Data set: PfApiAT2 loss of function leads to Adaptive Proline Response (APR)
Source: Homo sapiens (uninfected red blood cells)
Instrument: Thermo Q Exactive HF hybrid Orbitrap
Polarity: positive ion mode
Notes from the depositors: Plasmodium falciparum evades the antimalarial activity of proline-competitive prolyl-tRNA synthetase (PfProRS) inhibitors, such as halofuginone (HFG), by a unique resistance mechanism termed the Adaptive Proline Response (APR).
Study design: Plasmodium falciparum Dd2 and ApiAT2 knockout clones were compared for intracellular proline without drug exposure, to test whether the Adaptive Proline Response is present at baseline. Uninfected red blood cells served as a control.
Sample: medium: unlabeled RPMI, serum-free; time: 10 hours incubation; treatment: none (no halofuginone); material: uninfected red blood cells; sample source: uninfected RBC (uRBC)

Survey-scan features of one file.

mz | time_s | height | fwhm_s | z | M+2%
124.087 | 717 | 5.1e5 | 1 | - | -
730.692 | 717 | 2.9e5 | 3 | - | -
187.218 | 717 | 2.5e5 | 4 | - | -
639.481 | 717 | 2.4e5 | 2 | - | -
730.406 | 717 | 2.3e5 | 3 | - | -
187.218 | 718 | 2.5e5 | 4 | - | -
102.128 | 718 | 1.6e6 | 9 | - | -
214.081 | 718 | 4.4e5 | 40 | - | -
639.356 | 718 | 2.3e5 | 1 | - | -
129.139 | 719 | 1.3e6 | 5 | - | -
102.128 | 720 | 1.4e6 | 1 | - | -
124.087 | 721 | 4.6e5 | 8 | 1 | -
118.086 | 722 | 1.3e6 | 1 | - | -
794.117 | 722 | 2.9e5 | 1 | - | -
473.119 | 722 | 6.6e5 | 7 | 1 | -
215.089 | 722 | 3.2e5 | 9 | - | -
75.100 | 723 | 8.7e5 | 2 | - | -
694.978 | 723 | 2.3e5 | 2 | - | -
118.086 | 723 | 1.6e6 | 6 | - | -
129.139 | 723 | 1.2e6 | 1 | - | -
118.065 | 723 | 7.1e5 | 1 | - | -
793.973 | 723 | 2.7e5 | 3 | - | -
187.218 | 723 | 2.4e5 | 2 | - | -
102.128 | 725 | 1.4e6 | 2 | - | -
187.218 | 725 | 2.4e5 | 2 | - | -
186.214 | 725 | 5.7e5 | 10 | - | -
104.107 | 725 | 3.0e5 | 5 | - | -
124.087 | 726 | 4.3e5 | 3 | - | -
187.218 | 727 | 2.5e5 | 2 | - | -
129.139 | 728 | 1.2e6 | 9 | - | -
83.060 | 728 | 3.5e5 | 13 | - | -
187.218 | 729 | 2.5e5 | 3 | - | -
186.215 | 729 | 5.1e5 | 2 | - | -
118.065 | 730 | 7.8e5 | 11 | - | -
186.230 | 730 | 5.8e5 | 44 | - | -
216.096 | 730 | 2.7e5 | 39 | - | -
83.060 | 730 | 3.1e5 | 2 | - | -
118.087 | 731 | 1.4e6 | 5 | 1 | -
75.100 | 731 | 8.5e5 | 2 | - | -
186.214 | 732 | 5.2e5 | 9 | - | -
129.139 | 732 | 1.1e6 | 2 | - | -
72.081 | 732 | 4.4e5 | 15 | - | -
102.128 | 733 | 1.6e6 | 14 | - | -
129.139 | 733 | 1.2e6 | 1 | - | -
124.087 | 733 | 4.4e5 | 6 | - | -
187.218 | 733 | 2.5e5 | 2 | - | -
129.139 | 734 | 1.3e6 | 3 | - | -
186.214 | 734 | 5.3e5 | 5 | - | -
146.154 | 734 | 2.7e5 | 121 | - | -
187.218 | 735 | 2.8e5 | 7 | - | -
75.100 | 737 | 9.3e5 | 2 | - | -
124.087 | 737 | 4.8e5 | 4 | - | -
83.060 | 738 | 3.5e5 | 20 | - | -
131.118 | 738 | 2.7e5 | 9 | - | -
216.095 | 738 | 2.4e5 | 16 | - | -
129.139 | 738 | 9.6e5 | 1 | - | -
75.100 | 738 | 7.5e5 | 1 | - | -
118.087 | 739 | 1.5e6 | 14 | - | -
124.087 | 740 | 4.4e5 | 3 | - | -
125.986 | 740 | 1.1e6 | 24 | - | -
118.065 | 742 | 7.1e5 | 3 | - | -
186.215 | 742 | 4.9e5 | 3 | - | -
114.092 | 742 | 4.2e5 | 40 | - | -
124.087 | 742 | 4.1e5 | 4 | - | -
187.218 | 742 | 2.6e5 | 3 | - | -
118.065 | 744 | 7.1e5 | 3 | - | -
186.213 | 744 | 4.9e5 | 3 | - | -
104.107 | 744 | 4.6e5 | 4 | - | -
187.218 | 744 | 2.5e5 | 1 | - | -
72.081 | 745 | 4.0e5 | 2 | 1 | -
216.096 | 745 | 2.5e5 | 10 | - | -
186.214 | 746 | 5.4e5 | 5 | - | -
187.218 | 746 | 2.6e5 | 3 | - | -
102.128 | 747 | 1.5e6 | 11 | - | -
214.100 | 748 | 4.8e5 | 215 | - | -
124.087 | 748 | 4.1e5 | 4 | - | -
72.081 | 748 | 4.1e5 | 5 | - | -
216.095 | 748 | 2.6e5 | 5 | - | -
187.218 | 748 | 2.4e5 | 1 | - | -
216.095 | 750 | 2.6e5 | 12 | - | -
186.214 | 750 | 5.8e5 | 7 | - | -
124.087 | 750 | 4.0e5 | 3 | - | -
118.065 | 752 | 7.6e5 | 11 | - | -
187.219 | 752 | 2.3e5 | 2 | - | -
118.087 | 752 | 1.3e6 | 2 | - | -
75.100 | 752 | 8.2e5 | 7 | - | -
72.081 | 752 | 3.7e5 | 2 | - | -
83.060 | 752 | 3.2e5 | 7 | - | -
187.218 | 754 | 2.3e5 | 1 | - | -
186.213 | 754 | 5.7e5 | 9 | - | -
216.095 | 755 | 2.6e5 | 18 | - | -
125.986 | 755 | 9.3e5 | 4 | - | -
187.218 | 755 | 2.4e5 | 2 | - | -
129.139 | 756 | 8.6e5 | 1 | - | -
124.087 | 756 | 3.7e5 | 4 | 1 | -
72.081 | 756 | 3.8e5 | 2 | - | -
102.128 | 757 | 1.3e6 | 2 | - | -
147.169 | 758 | 6.5e5 | 2 | - | -
124.087 | 758 | 3.6e5 | 1 | - | -
129.139 | 759 | 1.1e6 | 4 | - | -
141.958 | 759 | 7.1e5 | 9 | - | -
186.213 | 759 | 5.5e5 | 22 | - | -
186.228 | 759 | 5.4e5 | 2 | - | -
124.087 | 759 | 4.9e5 | 9 | - | -
83.060 | 761 | 3.2e5 | 27 | - | -
187.218 | 762 | 2.7e5 | 7 | - | -
75.100 | 762 | 7.3e5 | 2 | - | -
216.096 | 763 | 2.7e5 | 12 | - | -
684.280 | 764 | 3.0e5 | 2 | - | -
214.076 | 764 | 2.3e5 | 11 | - | -
763.088 | 765 | 2.4e5 | 4 | - | -
118.065 | 765 | 7.2e5 | 6 | - | -
236.071 | 765 | 2.4e5 | 12 | - | -
760.311 | 765 | 9.6e5 | 3 | - | -
214.079 | 765 | 4.8e5 | 74 | - | -
684.782 | 765 | 3.7e5 | 3 | - | -
215.089 | 765 | 2.7e5 | 2 | - | -
761.091 | 765 | 2.3e5 | 2 | - | -
760.199 | 766 | 4.2e5 | 7 | 1 | -
684.883 | 766 | 2.9e5 | 1 | - | -
760.979 | 766 | 2.6e5 | 5 | - | -
760.757 | 766 | 7.3e5 | 6 | - | -
684.581 | 766 | 4.5e5 | 4 | - | -
760.534 | 766 | 1.1e6 | 6 | - | -
760.645 | 766 | 9.2e5 | 6 | - | -
760.422 | 767 | 1.1e6 | 6 | - | -
684.381 | 767 | 3.8e5 | 3 | - | -
684.682 | 767 | 4.9e5 | 3 | - | -
125.986 | 767 | 1.2e6 | 14 | - | -
72.081 | 767 | 2.7e5 | 2 | - | -
760.868 | 767 | 5.4e5 | 5 | - | -
214.081 | 767 | 5.0e5 | 13 | - | -
684.481 | 767 | 4.6e5 | 5 | - | -
163.133 | 768 | 2.1e6 | 7 | - | -
186.215 | 769 | 6.4e5 | 9 | - | -
102.128 | 770 | 1.1e6 | 1 | - | -
187.218 | 770 | 2.4e5 | 7 | - | -
124.087 | 771 | 3.2e5 | 4 | - | -
187.218 | 771 | 2.7e5 | 2 | - | -
102.128 | 772 | 1.3e6 | 3 | - | -
72.081 | 772 | 3.4e5 | 9 | - | -
124.087 | 773 | 3.2e5 | 2 | - | -
118.087 | 774 | 1.5e6 | 17 | - | -
186.214 | 774 | 5.4e5 | 4 | - | -
129.139 | 775 | 8.5e5 | 6 | - | -
102.128 | 775 | 1.3e6 | 4 | - | -
125.986 | 775 | 1.3e6 | 5 | - | -
186.214 | 775 | 5.4e5 | 3 | - | -
124.087 | 775 | 3.5e5 | 4 | - | -
187.218 | 776 | 2.9e5 | 4 | - | -
186.213 | 777 | 5.2e5 | 5 | - | -
186.228 | 777 | 4.7e5 | 4 | - | -
75.100 | 778 | 7.6e5 | 2 | - | -
231.116 | 778 | 8.6e5 | 291 | - | -
187.218 | 778 | 2.6e5 | 4 | - | -
102.128 | 780 | 1.1e6 | 3 | - | -
124.087 | 781 | 3.3e5 | 4 | - | -
102.128 | 781 | 1.3e6 | 2 | - | -
129.139 | 781 | 7.8e5 | 4 | - | -
187.218 | 782 | 2.4e5 | 3 | - | -
214.081 | 782 | 4.7e5 | 44 | - | -
118.087 | 782 | 1.3e6 | 4 | - | -
186.215 | 782 | 6.3e5 | 5 | - | -
124.087 | 784 | 3.2e5 | 2 | - | -
118.086 | 785 | 1.2e6 | 1 | - | -
75.100 | 785 | 7.1e5 | 5 | - | -
214.100 | 785 | 4.6e5 | 25 | - | -
187.218 | 785 | 2.7e5 | 2 | - | -
89.060 | 785 | 2.5e5 | 53 | - | -
124.087 | 785 | 3.5e5 | 2 | - | -
125.986 | 786 | 1.1e6 | 23 | - | -
129.139 | 786 | 9.0e5 | 4 | - | -
186.213 | 786 | 5.5e5 | 11 | - | -
118.086 | 786 | 1.3e6 | 3 | - | -
186.230 | 787 | 5.6e5 | 23 | - | -
72.081 | 788 | 3.4e5 | 9 | - | -
118.065 | 788 | 7.2e5 | 2 | - | -
75.100 | 789 | 8.0e5 | 4 | - | -
187.218 | 789 | 2.9e5 | 5 | - | -
102.128 | 790 | 1.3e6 | 8 | - | -
118.065 | 791 | 7.3e5 | 3 | - | -
186.213 | 791 | 5.9e5 | 8 | - | -
187.218 | 791 | 2.7e5 | 3 | - | -
118.087 | 793 | 1.3e6 | 5 | - | -
141.958 | 793 | 7.8e5 | 21 | - | -
118.065 | 793 | 6.5e5 | 3 | - | -
124.087 | 793 | 4.2e5 | 18 | - | -
75.100 | 795 | 7.9e5 | 10 | - | -
129.139 | 796 | 8.8e5 | 7 | - | -
187.218 | 796 | 2.7e5 | 4 | - | -
186.233 | 796 | 2.3e5 | 26 | - | -
203.223 | 796 | 1.7e6 | 43 | - | -
186.230 | 796 | 6.3e5 | 26 | - | -
186.214 | 796 | 6.2e5 | 10 | - | -
144.982 | 796 | 3.8e5 | 44 | - | -
114.092 | 796 | 3.6e5 | 38 | - | -
279.159 | 796 | 2.4e5 | 47 | - | -
163.133 | 796 | 2.2e6 | 45 | - | -
118.087 | 796 | 1.3e6 | 4 | - | -
72.081 | 796 | 3.7e5 | 11 | - | -
